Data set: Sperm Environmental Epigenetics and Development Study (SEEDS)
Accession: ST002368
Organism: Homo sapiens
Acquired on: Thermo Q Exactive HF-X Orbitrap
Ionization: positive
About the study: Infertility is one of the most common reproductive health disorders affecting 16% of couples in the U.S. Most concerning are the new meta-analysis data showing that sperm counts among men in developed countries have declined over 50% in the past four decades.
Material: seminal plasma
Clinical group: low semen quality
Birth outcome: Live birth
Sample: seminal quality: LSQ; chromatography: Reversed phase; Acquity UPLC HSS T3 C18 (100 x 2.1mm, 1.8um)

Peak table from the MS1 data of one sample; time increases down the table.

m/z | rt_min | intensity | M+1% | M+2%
520.0691 | 5.59 | 1.2e7 | - | -
520.2698 | 5.59 | 9.1e6 | - | -
748.1256 | 5.59 | 8.7e6 | - | -
166.0863 | 5.59 | 8.2e6 | - | -
747.8752 | 5.59 | 6.3e6 | 133 | -
598.7018 | 5.59 | 5.1e6 | - | -
103.0543 | 5.59 | 2.9e6 | - | -
733.1489 | 5.62 | 1.4e6 | - | -
259.2092 | 5.62 | 1.2e6 | - | -
175.0343 | 5.62 | 9.8e5 | - | -
621.8251 | 5.64 | 2.8e7 | - | -
648.3312 | 5.64 | 2.3e7 | - | -
648.9328 | 5.64 | 2.3e7 | - | -
540.6110 | 5.64 | 2.2e7 | 60 | -
497.6614 | 5.64 | 1.7e7 | - | -
540.4439 | 5.64 | 1.3e7 | 134 | -
810.4132 | 5.64 | 1.2e7 | 57 | -
828.0965 | 5.64 | 1.2e7 | 14 | -
649.1333 | 5.64 | 1.2e7 | - | -
497.8620 | 5.64 | 6.6e6 | - | -
810.1627 | 5.64 | 6.5e6 | 157 | -
430.5664 | 5.64 | 3.7e6 | 66 | -
828.7647 | 5.64 | 3.3e6 | - | -
650.8003 | 5.64 | 3.2e6 | - | -
504.8499 | 5.64 | 1.8e6 | - | -
463.8122 | 5.64 | 1.7e6 | - | -
630.5604 | 5.64 | 1.5e6 | 103 | -
634.8030 | 5.64 | 1.5e6 | - | -
72.0572 | 5.64 | 1.2e6 | - | -
835.0899 | 5.64 | 1.2e6 | 170 | -
72.0802 | 5.64 | 1.1e6 | - | -
732.9480 | 5.64 | 9.3e5 | - | -
276.1687 | 5.67 | 1.1e6 | - | -
139.0730 | 5.69 | 9.9e6 | 6 | -
130.0501 | 5.69 | 6.4e6 | - | -
701.5377 | 5.69 | 1.1e6 | - | -
528.7867 | 5.69 | 9.9e5 | - | -
456.7429 | 5.72 | 2.0e7 | - | -
645.3202 | 5.72 | 1.5e7 | 39 | -
481.7475 | 5.72 | 1.4e7 | - | -
72.0807 | 5.72 | 1.0e6 | - | -
659.5758 | 5.74 | 2.3e7 | 42 | -
659.3248 | 5.74 | 1.8e7 | 101 | -
527.8620 | 5.74 | 1.1e7 | - | -
650.0807 | 5.74 | 7.5e6 | - | -
527.6616 | 5.74 | 7.5e6 | - | -
569.3135 | 5.74 | 6.3e6 | - | -
649.8301 | 5.74 | 6.0e6 | - | -
569.5643 | 5.74 | 6.0e6 | - | -
304.2117 | 5.74 | 4.8e6 | - | -
520.2661 | 5.74 | 4.1e6 | - | -
524.0003 | 5.74 | 4.0e6 | - | -
520.4665 | 5.74 | 3.9e6 | - | -
524.2514 | 5.74 | 3.1e6 | - | -
520.0652 | 5.74 | 3.1e6 | - | -
650.5819 | 5.74 | 2.6e6 | - | -
571.2871 | 5.74 | 2.5e6 | - | -
584.3143 | 5.76 | 2.2e7 | - | -
584.0638 | 5.76 | 1.8e7 | 89 | -
120.0808 | 5.81 | 1.9e7 | - | -
862.8619 | 5.81 | 1.7e7 | 85 | -
621.5697 | 5.81 | 1.6e7 | - | -
648.9291 | 5.81 | 1.4e7 | - | -
621.3191 | 5.81 | 1.2e7 | 106 | -
497.4570 | 5.81 | 1.1e7 | - | -
542.2759 | 5.81 | 7.5e6 | - | -
481.9999 | 5.81 | 7.2e6 | - | -
497.6578 | 5.81 | 6.7e6 | - | -
497.2564 | 5.81 | 6.7e6 | - | -
622.0711 | 5.81 | 5.4e6 | - | -
649.3306 | 5.81 | 3.5e6 | - | -
482.2498 | 5.81 | 3.3e6 | - | -
583.2386 | 5.81 | 3.0e6 | - | -
497.8580 | 5.81 | 2.6e6 | - | -
828.0896 | 5.81 | 1.9e6 | - | -
285.1207 | 5.84 | 2.3e7 | - | -
819.3458 | 5.84 | 1.4e7 | 82 | -
410.2340 | 5.84 | 1.2e7 | - | -
623.3014 | 5.84 | 1.1e7 | - | -
623.0507 | 5.84 | 7.8e6 | - | -
549.2652 | 5.84 | 5.7e6 | - | -
625.5187 | 5.84 | 3.9e6 | - | -
649.5308 | 5.84 | 1.7e6 | - | -
512.9112 | 5.86 | 2.6e7 | 81 | -
384.9349 | 5.86 | 1.9e7 | 42 | -
385.1857 | 5.86 | 1.7e7 | - | -
495.0147 | 5.86 | 1.2e6 | - | -
447.5571 | 5.89 | 1.1e7 | - | -
447.3901 | 5.89 | 1.1e7 | 60 | -
74.5072 | 5.89 | 1.0e7 | - | -
535.6022 | 5.89 | 8.1e6 | 94 | -
74.4794 | 5.89 | 7.5e6 | - | -
601.2921 | 5.89 | 4.1e6 | - | -
680.0685 | 5.89 | 4.1e6 | - | -
308.1579 | 5.89 | 3.7e6 | - | -
547.2508 | 5.89 | 2.0e6 | - | -
286.1759 | 5.92 | 4.9e6 | 16 | -
802.8997 | 5.92 | 1.3e6 | - | -
656.8424 | 5.94 | 7.4e6 | - | -
656.5919 | 5.94 | 5.2e6 | 73 | -
525.4745 | 5.94 | 4.6e6 | - | -
525.8758 | 5.94 | 3.4e6 | - | -
525.6754 | 5.94 | 2.4e6 | - | -
525.2709 | 5.94 | 2.2e6 | - | -
624.3045 | 5.94 | 1.4e6 | - | -
499.2652 | 5.94 | 1.2e6 | - | -
636.1259 | 5.96 | 5.5e6 | - | -
636.3262 | 5.96 | 4.7e6 | - | -
675.5418 | 5.96 | 4.0e6 | - | -
675.3411 | 5.96 | 3.9e6 | - | -
675.1405 | 5.96 | 2.6e6 | - | -
675.7424 | 5.96 | 1.9e6 | - | -
466.2345 | 5.96 | 1.8e6 | 69 | -
844.1758 | 5.96 | 1.2e6 | - | -
563.2864 | 5.96 | 9.7e5 | - | -
628.3316 | 5.99 | 2.7e7 | 4 | -
628.0809 | 5.99 | 2.2e7 | 82 | -
502.8666 | 5.99 | 1.6e7 | - | -
710.3785 | 5.99 | 1.5e7 | 102 | -
502.6660 | 5.99 | 1.3e7 | - | -
503.0671 | 5.99 | 1.1e7 | - | -
628.8331 | 5.99 | 8.6e6 | - | -
503.2677 | 5.99 | 6.4e6 | - | -
677.0741 | 5.99 | 4.8e6 | 50 | -
467.2434 | 5.99 | 4.2e6 | - | -
837.4401 | 5.99 | 4.2e6 | - | -
676.8239 | 5.99 | 3.9e6 | 95 | -
837.7743 | 5.99 | 2.8e6 | - | -
503.4683 | 5.99 | 2.4e6 | - | -
542.7734 | 5.99 | 1.6e6 | - | -
657.1216 | 6.01 | 8.5e6 | - | -
545.0040 | 6.01 | 6.0e6 | - | -
263.1496 | 6.01 | 1.4e6 | - | -
195.0877 | 6.03 | 2.9e7 | - | -
554.6797 | 6.03 | 8.3e6 | - | -
693.0980 | 6.03 | 6.6e6 | - | -
519.5114 | 6.03 | 4.1e6 | - | -
519.2606 | 6.03 | 3.8e6 | 53 | -
263.1324 | 6.03 | 3.5e6 | - | -
263.1302 | 6.03 | 3.5e6 | - | -
692.3460 | 6.03 | 1.8e6 | - | -
307.1027 | 6.03 | 1.5e6 | - | -
520.0126 | 6.03 | 1.0e6 | - | -
115.0754 | 6.03 | 9.9e5 | - | -
263.1119 | 6.03 | 9.6e5 | - | -
263.1278 | 6.03 | 9.3e5 | - | -
116.0707 | 6.06 | 2.5e7 | 5 | -
554.8802 | 6.06 | 6.5e6 | - | -
263.1309 | 6.06 | 3.3e6 | - | -
623.5478 | 6.06 | 3.0e6 | - | -
623.7981 | 6.06 | 1.8e6 | - | -
569.8104 | 6.06 | 1.6e6 | - | -
795.0544 | 6.06 | 1.2e6 | - | -
195.0993 | 6.06 | 9.5e5 | - | -
435.5594 | 6.08 | 5.8e6 | 62 | -
103.0543 | 6.08 | 3.7e6 | - | -
601.7897 | 6.08 | 1.5e6 | - | -
601.5391 | 6.08 | 1.1e6 | 84 | -
678.3246 | 6.11 | 6.6e6 | - | -
264.1365 | 6.11 | 3.7e6 | - | -
679.0760 | 6.11 | 3.2e6 | - | -
675.7385 | 6.11 | 2.3e6 | - | -
91.0543 | 6.11 | 1.1e6 | - | -
262.8714 | 6.11 | 9.5e5 | - | -
191.0679 | 6.11 | 9.2e5 | - | -
467.2477 | 6.13 | 4.0e6 | - | -
499.5071 | 6.13 | 3.6e6 | - | -
499.7573 | 6.13 | 3.4e6 | - | -
605.0593 | 6.13 | 3.3e6 | - | -
604.8076 | 6.13 | 2.6e6 | - | -
657.0888 | 6.13 | 2.2e6 | - | -
675.5380 | 6.13 | 2.0e6 | - | -
525.8723 | 6.13 | 1.5e6 | - | -
525.6717 | 6.13 | 1.0e6 | - | -
719.3944 | 6.15 | 8.9e6 | 115 | -
540.5498 | 6.15 | 8.5e6 | - | -
436.2306 | 6.15 | 2.9e6 | 66 | -
421.2060 | 6.15 | 2.1e6 | - | -
479.9149 | 6.15 | 1.2e6 | - | -
729.1085 | 6.15 | 1.0e6 | - | -
923.4614 | 6.18 | 1.2e7 | 178 | -
706.5773 | 6.18 | 2.7e6 | - | -
263.1130 | 6.18 | 1.1e6 | - | -
570.0609 | 6.18 | 9.8e5 | - | -
391.5036 | 6.20 | 6.4e6 | - | -
750.1773 | 6.23 | 2.6e6 | - | -
618.0672 | 6.25 | 1.5e7 | - | -
732.9714 | 6.25 | 2.7e6 | - | -
732.7711 | 6.25 | 2.6e6 | - | -
733.1721 | 6.25 | 2.2e6 | - | -
122.9750 | 6.25 | 9.3e5 | - | -
134.9965 | 6.28 | 1.0e7 | - | -
617.8165 | 6.28 | 9.5e6 | 108 | -
193.0836 | 6.28 | 4.1e6 | 8 | -
661.8438 | 6.30 | 1.7e7 | - | -
692.9483 | 6.30 | 5.9e6 | - | -
692.7478 | 6.30 | 5.5e6 | - | -
605.5558 | 6.30 | 4.7e6 | - | -
692.5473 | 6.30 | 3.9e6 | - | -
693.1487 | 6.30 | 3.9e6 | - | -
